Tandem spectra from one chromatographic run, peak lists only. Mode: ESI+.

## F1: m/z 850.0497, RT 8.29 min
184.0659/10%;210.1349/11%;223.1388/11%;246.2169/10%;250.1130/12%;255.2245/14%;260.9545/11%;283.2406/10%;283.2630/16%;290.2173/12%;299.9232/10%;311.1772/12%;319.9228/13%;337.2228/12%;371.2383/13%;466.3400/10%;635.9924/11%;655.9628/16%;675.9748/10%;807.9070/12%;808.0089/100%;809.0046/23%;845.6285/17%;846.6098/20%;846.6588/11%;847.5308/21%;847.6038/33%;850.0370/46%

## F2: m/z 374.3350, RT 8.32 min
150.0624/11%;264.1858/8%;283.2395/8%;286.9817/8%;287.2464/13%;295.1136/5%;312.2411/8%;327.2228/12%;329.1710/11%;374.3329/100%

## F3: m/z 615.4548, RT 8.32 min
110.0579/3%;151.1155/4%;166.0944/3%;171.0913/4%;195.1024/4%;207.1672/3%;213.1513/4%;259.1593/7%;261.1115/5%;261.1333/8%;263.2237/4%;314.2123/3%;317.1662/7%;317.2062/17%;318.1877/3%;318.2234/11%;319.2256/18%;321.2196/9%;321.2464/16%;322.2431/6%;337.2251/10%;338.2754/3%;477.4271/3%;562.3992/4%;598.4070/4%;599.4622/3%;613.4517/70%;615.4570/100%

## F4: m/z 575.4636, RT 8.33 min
167.0300/80%;177.1126/23%;181.1248/30%;207.1085/46%;208.0950/27%;211.0659/27%;241.1799/36%;245.2240/26%;263.2391/63%;277.2180/78%;278.2191/35%;279.2318/100%;281.2489/28%;295.2148/47%;296.2382/32%;297.2472/75%;319.2617/33%;337.1026/28%;366.1254/24%;404.3610/29%;430.4025/27%;441.3705/28%;554.4208/24%;556.4467/26%;559.4717/33%;572.4393/24%;573.3639/47%;573.4001/35%

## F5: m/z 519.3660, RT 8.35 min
112.0862/6%;123.1196/5%;159.1143/5%;161.0961/5%;172.0944/4%;173.1000/5%;175.1666/7%;177.1236/5%;221.1166/5%;227.0981/5%;232.0519/4%;232.1302/5%;257.1599/4%;264.2453/4%;267.0749/4%;268.1190/4%;323.2877/5%;329.2956/5%;335.3091/4%;344.2693/4%;349.2456/5%;356.2600/4%;372.3287/5%;375.2652/6%;516.5141/6%;517.2787/6%;517.3879/100%;519.3676/84%

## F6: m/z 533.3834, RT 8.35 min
89.0621/59%;133.0902/75%;149.1021/51%;165.1304/50%;167.1895/44%;193.1470/51%;195.0992/100%;228.1985/31%;236.1279/43%;237.1574/43%;249.1158/45%;249.1931/62%;251.1656/39%;261.2119/50%;262.2520/38%;273.2102/50%;306.2111/45%;323.2158/50%;323.2886/46%;402.3232/32%;436.3192/32%;495.3941/32%;505.4984/40%;514.4534/49%;530.4540/49%;531.3503/58%;531.3818/83%;531.4333/90%

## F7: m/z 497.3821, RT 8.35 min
88.1129/14%;107.0832/15%;129.0907/16%;179.1359/15%;184.1324/41%;197.1260/15%;199.1627/16%;215.1269/100%;215.1621/22%;243.1703/12%;249.1735/15%;251.2402/17%;265.2652/13%;277.2149/17%;280.2528/15%;297.2585/12%;299.2527/12%;323.2868/71%;324.2912/28%;355.3140/14%;385.2781/12%;477.3607/18%;478.3990/17%;479.3655/31%;480.3836/14%;495.3513/15%;495.4033/63%;497.3797/28%

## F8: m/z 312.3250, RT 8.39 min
149.0488/8%;155.1106/11%;169.1194/10%;193.1537/19%;211.1418/9%;213.1493/9%;267.1412/3%;276.1981/11%;293.2037/7%;294.2136/9%;310.2095/6%;312.3244/100%

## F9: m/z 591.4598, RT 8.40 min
155.1062/17%;183.1404/14%;211.1311/12%;241.1939/20%;263.2388/22%;277.2137/29%;278.2215/16%;279.2009/16%;279.2301/21%;288.1919/30%;291.1875/15%;293.2055/12%;295.2108/41%;295.2223/43%;296.2219/12%;297.2464/32%;298.2465/24%;306.2007/56%;307.1970/15%;310.2509/12%;311.2544/13%;317.2037/14%;335.2246/23%;403.3661/12%;431.3501/12%;588.4711/16%;589.4429/60%;591.4556/100%

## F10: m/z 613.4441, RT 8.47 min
83.0822/3%;121.0951/4%;122.0635/4%;137.1354/5%;159.1009/3%;189.1624/3%;207.0396/4%;259.1619/5%;277.2097/6%;281.2393/4%;288.7826/4%;293.2190/4%;295.2378/5%;297.2443/10%;315.1972/3%;317.1600/4%;317.2114/10%;319.1570/3%;319.2227/58%;320.2221/15%;345.2395/4%;359.2530/3%;599.4621/4%;610.4845/3%;611.3865/3%;611.4222/4%;611.4600/5%;613.4422/100%

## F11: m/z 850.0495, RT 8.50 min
185.1140/11%;255.2255/12%;275.0941/8%;278.2463/8%;289.2090/8%;293.1371/9%;294.1913/11%;300.2608/10%;307.2701/8%;364.3174/8%;367.9829/9%;391.2392/8%;447.3542/10%;451.9706/11%;533.3541/32%;533.4108/18%;534.3357/13%;534.3930/16%;543.9499/9%;564.2563/8%;655.9822/8%;675.9810/14%;808.0006/100%;808.9968/11%;846.5297/8%;847.4877/12%;847.5724/18%;847.6224/21%

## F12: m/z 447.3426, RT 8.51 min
133.0774/6%;170.1473/5%;179.1061/7%;190.0896/7%;195.1383/6%;252.1842/4%;259.2035/5%;287.0582/5%;303.2132/8%;303.2330/9%;304.2232/5%;304.2390/5%;315.0934/5%;333.1971/6%;389.1462/5%;409.3658/4%;411.3804/5%;428.3525/6%;429.2369/7%;429.3046/5%;429.3599/6%;431.3083/5%;431.3694/5%;445.1527/6%;445.1816/6%;445.2115/13%;445.3444/8%;447.3462/100%

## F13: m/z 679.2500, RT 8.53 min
190.0935/7%;207.1069/8%;252.0793/7%;265.2241/6%;275.1978/9%;279.0893/6%;285.2212/10%;296.1367/5%;337.1050/73%;338.1083/19%;365.0924/20%;365.1363/100%;365.2258/7%;366.1012/8%;366.1423/22%;366.2008/6%;385.3031/6%;393.3120/6%;484.3648/6%;493.2857/5%;597.9388/6%;663.5536/5%;675.5140/13%;676.4583/10%;676.5201/24%;677.4119/11%;677.4751/32%;677.6283/5%

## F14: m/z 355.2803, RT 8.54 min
174.1198/8%;233.2279/7%;277.1331/9%;314.2919/8%;315.2260/4%;335.6522/18%;353.2476/10%;353.3537/14%;355.2812/100%

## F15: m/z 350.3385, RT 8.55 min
112.0470/4%;112.0778/12%;123.1186/5%;123.1528/2%;154.1225/3%;182.1338/8%;207.0851/5%;251.1188/6%;252.2286/6%;266.2556/6%;277.2136/4%;295.2867/5%;331.3094/5%;333.1915/3%;339.1041/4%;350.3417/100%

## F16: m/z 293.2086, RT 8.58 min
93.0607/16%;95.0819/14%;99.0807/33%;141.0873/22%;146.1059/19%;151.1135/29%;151.1449/15%;173.0896/19%;179.0859/12%;187.0999/9%;219.1387/17%;233.1220/18%;273.1962/16%;275.1939/12%;276.2116/18%;277.2039/25%;277.2271/25%;291.2823/21%;293.2071/100%

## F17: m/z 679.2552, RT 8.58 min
123.0852/12%;156.1386/11%;208.1036/9%;212.1914/12%;249.2278/9%;266.2355/11%;267.0150/9%;267.1466/11%;287.1764/9%;310.2394/9%;337.1021/81%;337.2040/9%;338.0977/14%;339.2939/15%;353.2710/10%;364.2184/8%;365.1330/100%;366.0600/12%;366.1344/37%;499.4540/8%;507.3459/11%;597.9299/9%;675.5038/19%;676.4159/15%;676.4798/17%;676.5237/9%;677.4550/68%;677.5434/15%

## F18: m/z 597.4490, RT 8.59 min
85.0984/6%;97.0979/5%;169.1536/8%;189.1237/6%;215.0896/6%;233.2266/5%;246.2257/7%;253.1945/5%;261.2274/5%;277.1227/6%;277.2014/5%;279.2383/22%;280.2287/8%;283.2137/6%;295.2224/12%;297.2423/30%;298.2262/9%;298.2473/10%;299.2656/7%;367.2967/6%;423.3624/100%;424.3210/13%;424.3643/38%;425.3708/7%;441.3075/11%;581.4915/6%;595.4253/8%;597.4491/20%

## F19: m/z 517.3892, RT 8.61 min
131.0828/9%;151.1151/12%;161.1272/7%;176.0671/11%;195.1375/9%;236.1380/9%;237.1776/9%;237.2083/9%;237.2250/7%;240.1710/10%;250.1395/9%;252.1506/7%;267.2420/9%;293.2043/7%;317.2084/15%;319.2089/9%;321.2418/7%;356.2620/8%;365.3688/9%;403.2922/7%;466.8152/10%;479.2932/8%;481.3999/11%;482.3589/9%;483.4030/9%;509.5579/9%;515.3743/33%;517.3854/100%

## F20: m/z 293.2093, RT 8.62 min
93.0752/8%;121.0951/7%;125.0940/7%;147.1133/11%;151.1128/6%;163.0959/8%;179.1483/3%;193.1103/8%;219.1104/4%;223.1472/7%;231.1971/7%;238.0889/2%;259.1892/9%;272.0388/9%;275.1568/4%;275.2061/11%;277.2129/15%;293.2076/100%

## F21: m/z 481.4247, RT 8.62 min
83.0856/6%;97.0667/6%;97.0939/8%;105.0738/7%;111.0774/5%;153.1298/6%;161.1322/8%;175.1427/5%;185.1594/6%;213.1374/6%;227.1560/5%;245.2088/7%;245.2309/7%;253.2564/6%;261.2117/5%;263.2385/5%;269.2172/8%;295.2316/6%;297.2381/7%;298.1435/5%;321.2751/5%;338.2873/8%;423.3637/6%;438.2890/7%;442.3303/7%;478.3998/7%;479.4362/6%;481.4202/100%

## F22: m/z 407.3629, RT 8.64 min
95.0909/34%;102.0455/49%;105.0707/60%;107.0850/45%;119.0794/31%;121.1070/52%;135.1277/31%;139.1470/41%;163.1484/40%;169.1015/40%;177.1563/33%;179.1860/39%;187.1490/34%;201.1660/100%;203.1766/79%;204.1847/39%;215.1828/40%;232.2170/39%;239.1049/50%;279.2401/37%;283.2169/50%;285.1306/54%;295.2300/31%;299.1844/31%;312.1320/64%;391.3269/33%;405.1832/33%;407.3690/81%

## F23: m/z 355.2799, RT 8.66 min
97.1058/10%;183.0963/9%;191.1703/7%;207.1342/6%;235.1268/11%;247.2185/4%;284.2744/2%;285.2594/9%;307.2979/14%;313.3015/8%;331.2961/7%;332.2701/7%;335.2429/8%;335.3016/6%;353.2359/7%;353.3063/4%;355.2759/100%

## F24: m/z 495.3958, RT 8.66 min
79.0532/14%;139.1171/17%;187.0785/15%;196.1421/11%;196.1662/16%;213.1467/30%;214.1757/11%;217.1359/16%;224.1567/13%;231.1254/12%;231.2115/14%;232.0871/15%;237.1357/13%;265.2176/15%;277.2173/15%;279.2135/13%;297.2569/10%;321.2630/10%;323.2580/12%;417.3849/20%;474.4096/13%;475.4359/10%;477.4100/10%;478.3317/13%;489.8111/13%;493.3594/14%;493.3915/12%;495.3950/100%

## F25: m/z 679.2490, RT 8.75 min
190.1248/4%;244.1691/4%;251.1785/5%;252.1243/5%;282.1450/5%;283.1786/5%;285.2123/4%;308.9464/4%;337.0992/49%;338.1034/11%;339.1092/4%;352.3546/5%;365.1383/100%;366.1370/17%;366.2925/4%;367.1364/5%;367.2984/4%;381.2323/4%;383.2658/4%;395.2791/6%;402.2247/4%;410.3432/4%;417.2638/4%;459.3408/4%;676.4506/7%;676.5093/19%;677.4471/10%;677.5059/7%

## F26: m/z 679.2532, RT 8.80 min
95.0164/7%;159.1162/5%;192.1326/7%;195.1457/7%;223.2105/7%;279.2422/6%;280.2660/8%;297.2429/6%;307.2015/6%;313.1694/5%;321.2678/6%;323.2727/9%;337.0484/7%;337.1043/41%;338.1088/11%;348.3125/8%;365.0327/6%;365.1352/100%;366.1396/34%;385.3653/6%;400.3371/5%;403.2462/8%;423.3419/6%;427.2840/8%;675.5072/12%;676.5176/31%;677.4738/21%;677.5163/19%

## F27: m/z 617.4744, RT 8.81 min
107.0850/1%;163.1167/1%;195.0967/1%;195.1417/1%;222.1561/1%;225.1861/1%;235.1310/2%;277.2075/1%;279.2384/1%;296.2126/1%;305.2472/2%;319.2201/6%;321.1795/1%;321.2614/2%;323.2970/1%;333.2011/2%;334.0386/1%;334.2238/1%;335.2203/5%;335.2521/2%;336.2062/3%;362.2749/1%;365.1793/1%;530.3839/1%;614.4510/3%;615.4647/14%;615.8899/1%;617.4727/100%

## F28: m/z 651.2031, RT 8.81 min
149.0647/5%;149.0930/5%;163.0728/5%;183.0872/5%;189.1279/5%;195.1408/5%;223.1115/5%;245.1374/12%;265.1383/5%;279.1865/4%;297.2551/5%;323.2553/5%;323.2926/6%;337.1006/100%;337.1848/5%;337.2692/5%;338.0801/5%;338.1128/20%;339.2855/10%;352.3196/5%;353.2602/6%;365.2756/5%;369.2604/6%;632.4937/5%;647.4922/8%;648.4575/8%;648.5194/5%;649.4992/47%

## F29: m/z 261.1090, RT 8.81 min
201.1714/100%;259.2026/70%

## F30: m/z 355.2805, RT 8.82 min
147.0781/5%;211.0941/2%;235.1185/8%;296.2729/4%;299.2555/3%;318.2044/6%;353.2046/5%;353.2257/4%;353.2923/9%;355.2781/100%

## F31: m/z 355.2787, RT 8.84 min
163.1109/4%;189.1159/9%;353.3102/9%;353.3570/6%;355.2765/100%

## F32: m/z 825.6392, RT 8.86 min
127.1452/5%;139.1239/4%;173.1096/5%;182.1335/5%;185.1661/5%;208.1243/6%;213.1446/4%;217.0597/4%;227.1976/5%;252.2722/4%;279.2312/4%;296.2304/4%;305.1424/5%;336.2554/4%;337.3125/4%;365.1406/5%;398.3253/4%;444.2916/4%;531.3124/4%;531.4014/7%;532.3742/5%;665.4836/4%;804.6058/4%;822.6180/6%;823.4288/5%;823.5369/6%;823.5981/8%;825.6427/100%

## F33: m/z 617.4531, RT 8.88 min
109.0907/9%;122.0291/12%;181.1208/14%;189.1487/12%;195.1019/13%;243.2083/11%;261.1892/10%;262.2041/9%;269.1922/10%;275.1241/11%;279.2337/10%;290.2184/12%;309.2434/10%;310.2466/10%;314.1740/10%;319.2698/9%;321.2775/10%;323.2695/18%;333.1935/41%;334.2072/11%;335.2351/14%;337.1925/16%;487.3437/19%;585.5452/10%;615.3651/15%;615.4583/93%;615.5375/10%;617.4621/100%

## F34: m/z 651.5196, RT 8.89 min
117.0862/5%;144.1289/6%;157.1033/5%;165.0878/5%;179.1485/5%;213.1491/14%;293.2132/8%;294.2133/6%;297.2696/6%;323.2882/12%;324.2908/7%;325.2938/7%;335.2162/5%;337.1023/100%;338.1093/17%;339.2921/7%;340.3063/5%;356.2890/5%;397.2387/5%;407.3751/8%;462.3305/6%;485.3260/5%;631.5415/6%;633.5209/5%;648.4684/8%;649.3892/12%;649.4793/23%;651.5098/73%

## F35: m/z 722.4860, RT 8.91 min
113.0853/3%;155.0741/2%;251.0262/3%;327.0773/14%;328.0724/6%;329.0801/4%;383.1368/20%;384.1442/9%;439.2037/32%;440.2072/8%;440.3299/3%;441.1964/4%;495.2598/41%;496.2657/15%;497.2683/3%;551.2168/4%;551.2596/5%;551.3301/36%;552.3179/15%;607.3848/28%;608.3849/13%;663.4479/100%;664.4494/51%;665.4371/9%;685.2340/2%;685.3719/15%;685.4311/40%;719.5261/5%

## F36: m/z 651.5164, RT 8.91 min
114.1063/6%;175.1327/7%;185.1573/8%;208.1446/6%;219.1345/7%;227.1308/7%;228.1936/6%;237.1322/6%;238.1323/6%;251.1594/6%;253.1740/8%;279.2397/8%;319.2615/6%;323.2920/7%;324.2934/6%;333.2777/6%;337.1017/81%;338.1070/21%;339.2991/8%;369.2663/6%;411.3695/6%;605.4706/6%;616.4976/7%;630.6042/7%;648.3792/8%;649.4386/9%;649.4898/39%;651.5179/100%

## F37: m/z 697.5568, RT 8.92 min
81.0354/5%;95.0820/5%;161.0939/4%;167.1470/4%;183.1387/3%;211.0895/3%;233.1784/4%;249.1362/4%;251.1650/3%;264.2321/5%;274.2213/3%;278.1198/4%;286.2401/4%;299.2024/3%;319.2350/3%;393.1578/3%;397.2797/7%;403.2850/4%;419.2296/3%;424.3120/3%;443.3319/4%;554.3897/4%;567.3270/4%;694.4754/3%;694.5310/6%;695.0013/5%;695.5455/84%;697.5515/100%

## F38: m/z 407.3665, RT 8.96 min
95.0798/10%;109.1042/16%;121.0987/26%;125.0632/10%;139.0689/9%;161.1139/11%;163.1422/11%;173.1387/10%;174.1340/9%;175.1465/17%;176.0993/8%;191.1553/9%;203.1825/78%;204.1801/22%;217.1722/11%;217.1925/42%;226.1157/9%;229.1911/12%;255.2164/23%;257.2086/8%;269.1198/7%;269.2285/16%;314.2982/7%;323.2470/11%;323.2713/10%;350.2965/10%;405.3517/7%;407.3615/100%

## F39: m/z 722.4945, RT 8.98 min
229.0912/14%;231.2040/15%;251.0380/23%;311.2083/15%;327.0706/32%;383.0568/14%;383.1377/19%;384.1286/17%;384.1593/18%;393.3050/15%;399.2978/22%;439.1949/48%;440.2002/22%;495.2651/92%;496.2764/29%;551.2987/23%;551.3349/71%;552.3278/23%;607.3304/15%;607.3994/39%;608.4018/36%;663.4550/100%;664.4484/70%;685.3718/21%;685.4280/86%;705.6144/16%;708.6214/15%;719.5574/21%

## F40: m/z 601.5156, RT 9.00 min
111.1200/5%;143.0880/4%;213.0172/4%;223.1366/4%;261.1082/4%;293.2108/6%;295.2336/6%;303.2451/5%;320.2291/5%;321.2411/9%;324.2082/4%;333.2330/5%;339.2688/4%;343.1688/4%;367.2699/8%;415.3076/4%;423.3493/5%;431.3475/5%;475.4129/5%;485.3383/5%;503.3616/6%;503.4172/4%;525.4637/5%;583.5043/4%;598.3182/4%;598.4227/5%;599.4692/18%;601.5168/100%

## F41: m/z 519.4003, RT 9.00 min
109.1089/3%;126.0943/3%;171.1427/4%;179.1466/3%;185.1373/3%;185.1583/4%;209.1655/3%;217.1632/4%;219.1673/2%;235.1914/5%;238.1555/9%;238.1769/12%;239.1502/4%;240.1473/5%;247.2175/4%;247.2441/3%;263.1698/3%;277.1883/4%;469.4466/3%;475.3937/4%;477.3376/3%;499.4556/2%;502.4167/4%;504.4294/2%;514.9089/3%;515.4557/2%;517.3818/4%;519.4020/100%

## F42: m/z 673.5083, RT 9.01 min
95.0524/12%;149.0653/13%;168.1511/15%;191.1268/13%;230.1766/15%;245.2202/12%;249.1380/11%;261.0931/12%;321.1508/14%;332.2012/11%;338.2770/12%;347.1694/14%;347.1915/11%;363.1534/12%;375.2467/15%;377.3175/17%;397.3707/12%;406.2867/15%;447.3064/13%;473.3689/12%;479.3197/12%;557.4052/12%;587.3976/12%;634.4613/14%;655.4996/13%;671.4052/12%;671.4957/100%;673.5040/91%

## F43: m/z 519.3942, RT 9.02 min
141.1200/29%;165.1184/28%;168.0522/27%;169.0901/34%;185.1494/18%;195.0880/19%;209.1587/28%;213.9542/24%;223.1733/24%;238.1351/21%;238.1797/39%;239.1560/60%;245.0314/17%;255.1155/24%;255.1711/37%;281.1719/28%;319.1890/23%;350.3519/47%;432.2946/16%;484.3586/22%;501.4624/25%;516.3149/32%;516.3422/26%;516.3751/52%;516.4127/65%;517.3787/75%;517.4072/100%;517.4669/26%

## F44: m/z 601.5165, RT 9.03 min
119.0880/6%;125.0920/5%;149.1243/5%;161.1366/6%;163.0990/5%;171.1138/7%;183.0882/5%;215.1683/5%;221.2165/5%;225.1423/7%;289.2095/7%;291.1887/5%;317.2129/5%;317.2492/7%;319.2306/6%;320.1931/7%;321.2289/7%;323.2360/5%;349.2451/6%;363.3341/5%;365.1550/5%;382.3639/5%;489.3394/6%;504.4451/5%;598.4286/6%;599.3650/10%;599.4796/22%;601.5225/100%

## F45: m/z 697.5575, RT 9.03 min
99.0844/9%;111.0801/5%;149.0586/5%;173.0990/5%;174.1193/8%;177.1044/7%;227.1195/5%;242.2802/5%;246.1544/5%;261.1060/5%;262.1466/5%;263.1618/5%;272.1018/6%;278.1919/6%;283.2552/5%;323.3029/7%;356.2969/10%;367.2649/5%;397.3096/5%;447.2892/7%;450.3133/5%;539.3315/5%;583.4140/5%;641.3856/6%;694.5002/10%;695.4317/10%;695.5416/54%;697.5621/100%

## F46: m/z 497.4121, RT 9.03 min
95.0882/34%;109.0919/22%;111.1096/23%;158.0699/25%;163.1518/19%;178.1279/21%;179.1244/18%;187.1546/26%;205.1195/20%;223.1297/22%;228.1770/18%;238.1870/23%;240.1987/19%;241.1345/20%;243.1287/41%;281.8026/21%;294.7908/23%;303.8149/21%;336.2239/26%;426.2222/21%;437.4161/20%;438.3732/18%;461.3983/27%;463.4574/22%;479.3659/28%;479.4108/27%;494.3932/19%;495.3933/100%

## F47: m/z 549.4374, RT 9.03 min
93.0750/9%;101.0631/11%;109.0961/17%;135.0935/11%;163.1116/13%;179.1383/15%;189.0867/12%;189.1589/14%;190.1109/11%;195.1431/26%;237.2266/20%;242.2037/12%;263.2254/14%;264.2719/16%;267.2343/13%;277.2110/10%;279.2427/15%;282.2361/11%;295.2147/13%;297.2522/10%;319.2104/12%;319.2281/13%;321.3134/10%;531.3815/11%;532.3726/9%;546.3716/33%;546.4208/100%;547.4266/87%

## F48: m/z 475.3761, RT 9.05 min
136.1026/18%;161.1228/100%;172.0126/40%;179.1395/58%;197.1496/55%;215.1429/31%;235.1777/59%;265.2563/19%;322.2660/32%;331.2676/30%;337.2644/27%;338.0992/51%;433.0091/31%;473.4050/19%;473.4169/33%

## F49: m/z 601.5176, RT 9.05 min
159.1237/6%;171.1147/7%;172.1224/5%;173.0666/5%;177.1538/5%;183.1331/5%;189.1073/5%;191.1635/5%;193.1980/5%;236.1605/7%;261.2537/7%;287.2287/8%;295.2097/5%;303.2657/6%;315.2425/5%;317.3025/6%;318.2083/9%;319.2631/8%;321.2443/17%;345.2513/6%;350.2262/7%;377.3052/9%;475.5586/6%;489.4347/5%;580.4996/5%;599.4185/9%;599.4684/17%;601.5115/100%

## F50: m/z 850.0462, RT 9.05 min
173.1546/17%;231.1774/16%;244.2044/14%;255.2403/19%;283.2690/20%;295.1675/26%;297.9511/15%;307.2697/17%;321.2349/17%;422.3877/15%;487.4434/17%;635.9503/15%;655.9454/14%;717.5961/14%;737.4750/16%;807.7819/25%;807.9943/100%;809.0076/41%;810.0052/17%;845.5076/14%;845.6039/15%;845.6429/23%;846.5551/18%;846.5848/16%;846.6646/20%;847.5012/23%;847.6145/30%;850.0397/55%

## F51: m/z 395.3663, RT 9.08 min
97.1052/52%;107.0863/81%;117.0622/86%;145.0835/68%;157.1044/20%;158.1121/68%;170.1011/90%;195.1238/78%;201.1649/77%;202.1715/61%;203.1750/55%;211.2424/100%;249.2542/36%;255.1974/72%;259.1776/35%;269.1860/39%;275.2785/80%;297.2594/72%;312.1915/74%;322.2522/51%;341.3175/52%;367.1977/83%;377.3097/48%;379.4128/67%;393.3445/42%

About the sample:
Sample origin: Homo sapiens
Mass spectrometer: maXis
Extract: 80% methanol
Clinical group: deceased
Material: skin swab
Method: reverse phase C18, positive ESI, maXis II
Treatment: decomposition of donor body outdoors
Dataset: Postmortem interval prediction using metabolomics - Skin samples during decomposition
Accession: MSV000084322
